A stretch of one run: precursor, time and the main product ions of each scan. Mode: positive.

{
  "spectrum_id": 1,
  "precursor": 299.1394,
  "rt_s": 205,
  "productMz": [95.0487,95.0861,182.0934,211.1241,214.9990,225.1053,225.1406,238.1154,240.9862,253.1287,261.9349,271.1407,297.1836,299.1426],
  "int": [15,18,19,19,17,34,17,17,16,23,18,31,17,100]
}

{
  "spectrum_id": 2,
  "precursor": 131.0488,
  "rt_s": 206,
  "productMz": [86.0952,88.0063,89.0133,91.9570,99.0348,103.0512,108.0295,113.0938,113.9625,117.0476,122.0214,131.0492],
  "int": [41,17,17,16,18,9,22,12,24,17,11,100]
}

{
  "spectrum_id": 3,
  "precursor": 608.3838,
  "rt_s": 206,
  "productMz": [89.0595,133.0801,177.1197,178.1224,200.0372,221.1338,244.0814,299.1346,313.0103,327.1994,337.9960,591.3640,592.3612,608.3922],
  "int": [53,45,23,30,26,25,28,30,43,28,27,98,50,100]
}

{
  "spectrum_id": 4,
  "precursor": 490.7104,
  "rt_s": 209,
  "productMz": [110.0713,125.0011,130.0655,159.0957,195.0074,226.0514,338.0708,341.2370,350.6714,375.0032,401.2048,481.7065,482.7136,490.7141],
  "int": [16,15,18,17,16,17,16,16,15,20,18,34,19,100]
}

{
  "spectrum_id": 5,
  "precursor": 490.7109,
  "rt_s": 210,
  "productMz": [142.0470,156.0077,271.0064,333.1292,355.1065,357.0442,365.1026,366.0088,395.1199,396.0317,420.1607,434.1620,434.6656,490.7128],
  "int": [6,7,5,5,6,9,6,6,8,5,5,14,8,100]
}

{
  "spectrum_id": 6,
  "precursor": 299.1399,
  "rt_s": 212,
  "productMz": [79.0567,85.0263,101.0580,109.1017,183.0885,184.1323,197.1647,211.0747,230.1152,239.1045,255.1655,257.1258,271.1483,299.1411],
  "int": [11,8,10,8,15,9,10,8,8,9,13,9,8,100]
}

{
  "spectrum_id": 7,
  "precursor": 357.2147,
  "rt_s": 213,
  "productMz": [115.0374,123.1168,143.0933,145.0512,159.0639,176.0924,184.1290,202.1007,207.0978,216.1229,222.1250,250.1535,330.1571,357.2158],
  "int": [10,13,22,6,9,14,7,10,10,35,13,100,7,52]
}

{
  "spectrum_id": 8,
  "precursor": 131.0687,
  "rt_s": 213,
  "productMz": [86.0993,88.0243,88.9702,97.0098,98.0198,128.0522,131.0663],
  "int": [47,82,38,63,63,44,100]
}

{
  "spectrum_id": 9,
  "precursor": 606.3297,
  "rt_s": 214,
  "productMz": [130.0657,184.0734,379.2606,390.2207,448.9223,452.9562,457.2586,465.5246,475.2419,509.5936,531.7722,541.2832,549.3589,594.3684],
  "int": [100,63,47,37,44,37,39,41,62,46,59,83,50,39]
}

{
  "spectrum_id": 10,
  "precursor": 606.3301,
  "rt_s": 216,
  "productMz": [159.0887,170.0505,211.0253,211.1355,356.9345,365.2200,386.9900,440.7249,484.2405,531.7797,532.2738,540.7848,541.2938,606.3315],
  "int": [11,9,9,9,9,13,9,19,34,13,13,23,15,100]
}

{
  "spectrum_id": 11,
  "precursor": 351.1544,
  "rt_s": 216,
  "productMz": [146.0867,147.0600,147.9109,163.0905,172.0719,188.0735,190.0742,199.0961,225.1645,236.9883,293.9040,315.1330,317.6575,351.1568],
  "int": [17,16,19,22,28,16,33,20,18,16,19,25,16,100]
}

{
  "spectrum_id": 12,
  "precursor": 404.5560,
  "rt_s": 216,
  "productMz": [86.0969,110.0697,130.0668,132.1014,159.0904,167.0591,209.1086,225.1704,225.2332,247.1167,268.0972,296.1375,362.6638,373.1970],
  "int": [100,12,16,34,42,9,9,11,9,10,9,9,9,13]
}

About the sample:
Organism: Homo sapiens
Acquired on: maXis 4G
Preparation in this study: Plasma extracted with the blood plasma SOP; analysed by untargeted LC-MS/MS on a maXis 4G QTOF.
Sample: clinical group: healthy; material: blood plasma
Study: Nobel twin study blood plasma
